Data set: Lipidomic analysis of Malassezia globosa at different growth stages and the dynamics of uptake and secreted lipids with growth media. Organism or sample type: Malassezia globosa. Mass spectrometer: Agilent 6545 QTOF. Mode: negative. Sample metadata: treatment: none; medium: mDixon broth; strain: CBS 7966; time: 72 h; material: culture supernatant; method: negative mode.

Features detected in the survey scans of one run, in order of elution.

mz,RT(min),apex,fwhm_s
277.038,16.89,9.3e2,7
415.322,16.90,1.4e3,3
149.004,16.91,2.1e3,2
192.014,16.92,9.9e2,3
130.041,16.92,8.9e2,10
219.029,16.93,1.7e3,4
262.040,16.93,1.2e3,5
1198.236,16.93,9.9e2,5
462.313,16.93,1.1e3,4
220.013,16.94,9.0e2,2
207.011,16.94,1.6e3,13
186.957,16.94,1.1e3,11
202.999,16.95,9.8e2,10
518.322,16.95,8.9e2,13
128.999,16.96,1.6e3,6
490.323,16.97,9.9e2,4
125.900,16.98,1.0e3,3
415.322,16.99,1.1e3,9
159.033,16.99,9.6e2,29
490.318,17.00,1.1e3,18
335.013,17.01,1.3e3,5
193.011,17.01,9.2e2,2
501.307,17.01,1.0e3,5
461.331,17.04,1.1e3,19
503.322,17.05,1.2e3,28
105.017,17.06,1.5e3,3
501.321,17.06,1.0e3,5
192.015,17.07,1.1e3,10
231.013,17.09,1.0e3,15
805.986,17.10,9.9e2,7
170.833,17.11,1.4e3,8
102.005,17.11,1.1e3,6
527.450,17.12,1.3e3,6
165.041,17.13,9.5e2,4
134.865,17.15,1.9e3,2
104.020,17.15,1.0e3,8
217.013,17.15,9.1e2,5
474.313,17.15,9.5e2,14
129.002,17.16,9.9e2,4
217.035,17.16,9.7e2,3
219.012,17.17,1.1e3,2
107.025,17.19,9.8e2,5
125.899,17.19,9.6e2,8
457.299,17.19,8.9e2,11
177.002,17.20,1.2e3,22
458.318,17.20,9.8e2,3
174.024,17.21,1.4e3,1
246.065,17.22,1.2e3,10
165.042,17.22,9.0e2,4
175.874,17.22,1.4e3,6
501.307,17.22,1.0e3,13
132.020,17.22,9.3e2,3
161.005,17.23,1.4e3,5
248.025,17.23,1.5e3,8
247.024,17.23,9.2e2,10
560.330,17.24,1.0e3,6
221.009,17.24,9.8e2,6
245.030,17.25,1.3e3,4
429.285,17.25,9.2e2,18
218.053,17.25,1.5e3,1
177.017,17.27,1.2e3,7
116.928,17.27,1.5e3,7
142.925,17.28,1.4e3,8
173.008,17.28,1.0e3,6
275.018,17.28,1.0e3,2
517.322,17.28,1.7e3,12
160.009,17.28,1.4e3,4
443.318,17.28,9.9e2,5
173.011,17.29,1.1e3,5
148.008,17.30,1.3e3,4
559.329,17.30,1.8e3,85
505.318,17.30,9.5e2,10
112.007,17.32,1.7e3,2
501.306,17.32,1.0e3,3
172.830,17.32,1.1e3,5
247.027,17.33,1.1e3,6
221.024,17.34,1.2e3,5
255.234,17.35,1.2e3,4
500.310,17.35,9.8e2,30
560.332,17.36,8.9e2,5
487.353,17.37,1.5e3,3
501.314,17.37,1.0e3,4
233.029,17.38,1.0e3,4
172.830,17.39,1.1e3,15
339.328,17.39,9.6e2,21
452.297,17.39,9.6e2,14
119.025,17.39,9.5e2,4
128.999,17.40,2.0e3,5
219.049,17.40,1.9e3,3
429.304,17.40,1.7e3,2
207.010,17.40,1.4e3,4
159.021,17.41,9.2e2,4
501.310,17.43,9.6e2,5
129.003,17.43,1.1e3,4
565.380,17.43,9.5e2,14
168.836,17.44,1.1e3,7
231.012,17.44,9.9e2,9
220.027,17.45,1.4e3,3
326.188,17.45,9.7e2,1
160.010,17.45,9.5e2,7
247.024,17.45,1.3e3,12
533.316,17.46,9.2e2,9
257.938,17.47,1.1e3,4
557.370,17.47,1.0e3,11
149.004,17.48,1.8e3,3
193.011,17.48,9.3e2,17
561.328,17.50,1.0e3,13
109.041,17.51,1.1e3,34
200.060,17.51,9.1e2,12
529.319,17.52,9.2e2,3
191.016,17.53,1.9e3,4
201.055,17.53,1.0e3,2
490.320,17.54,1.0e3,18
556.372,17.55,9.7e2,3
218.053,17.55,9.6e2,23
156.014,17.56,1.4e3,10
443.319,17.56,9.1e2,7
128.999,17.57,1.6e3,8
429.286,17.57,1.1e3,11
217.014,17.57,9.2e2,7
461.330,17.58,1.2e3,5
532.320,17.58,1.6e3,8
247.062,17.58,1.2e3,8
158.976,17.58,9.2e2,10
462.315,17.59,1.8e3,4
107.025,17.59,1.3e3,2
176.005,17.60,9.1e2,10
415.322,17.60,1.2e3,6
505.320,17.60,1.2e3,11
560.330,17.60,9.6e2,18
154.984,17.60,9.2e2,5
174.828,17.61,9.3e2,6
1389.320,17.62,1.0e3,5
313.079,17.62,1.5e3,10
219.029,17.63,1.4e3,9
248.024,17.63,1.5e3,10
223.028,17.63,1.4e3,6
475.308,17.64,1.3e3,2
1391.318,17.64,1.3e3,4
501.308,17.64,1.0e3,8
239.060,17.65,1.9e3,15
218.928,17.65,1.8e3,19
116.920,17.65,8.9e2,2
557.333,17.67,1.1e3,7
217.035,17.67,1.0e3,5
284.269,17.68,1.1e3,2
142.925,17.68,1.3e3,3
247.024,17.68,9.1e2,4
116.026,17.69,1.0e3,11
309.175,17.70,9.9e2,11
118.997,17.71,1.3e3,2
337.207,17.71,1.5e3,22
202.002,17.71,9.1e2,5
1176.783,17.72,1.3e3,8
490.322,17.73,9.7e2,3
452.296,17.74,9.2e2,14
233.030,17.74,9.2e2,2
102.005,17.75,9.5e2,6
162.007,17.75,9.4e2,6
128.001,17.76,1.5e3,2
246.065,17.77,1.1e3,18
326.189,17.78,1.2e3,18
192.015,17.78,9.5e2,19
274.021,17.79,9.7e2,2
755.625,17.79,9.6e2,10
217.035,17.79,8.9e2,13
219.028,17.81,1.2e3,4
533.316,17.81,9.3e2,22
461.331,17.82,1.2e3,10
312.173,17.84,9.0e2,9
173.010,17.85,9.1e2,8
235.023,17.86,1.8e3,4
217.013,17.86,9.5e2,7
193.012,17.86,1.2e3,4
262.038,17.86,1.2e3,15
1301.303,17.88,1.2e3,6
102.005,17.88,9.6e2,6
1302.302,17.89,1.6e3,5
247.024,17.89,1.3e3,13
176.003,17.90,9.3e2,3
500.309,17.90,9.3e2,8
109.041,17.90,1.1e3,7
1304.300,17.90,1.0e3,5
220.027,17.92,9.5e2,4
104.001,17.93,1.4e3,8
474.312,17.93,1.2e3,2
557.369,17.93,1.3e3,5
458.318,17.93,1.2e3,12
486.354,17.94,9.2e2,3
233.030,17.94,8.9e2,6
1272.256,17.95,1.6e3,5
134.865,17.95,1.2e3,6
119.025,17.95,8.9e2,4
1271.257,17.96,1.1e3,5
129.002,17.96,9.2e2,4
192.015,17.96,9.1e2,8
173.005,18.00,1.0e3,1
313.080,18.01,9.9e2,3
248.961,18.03,1.1e3,2
129.002,18.04,9.4e2,2
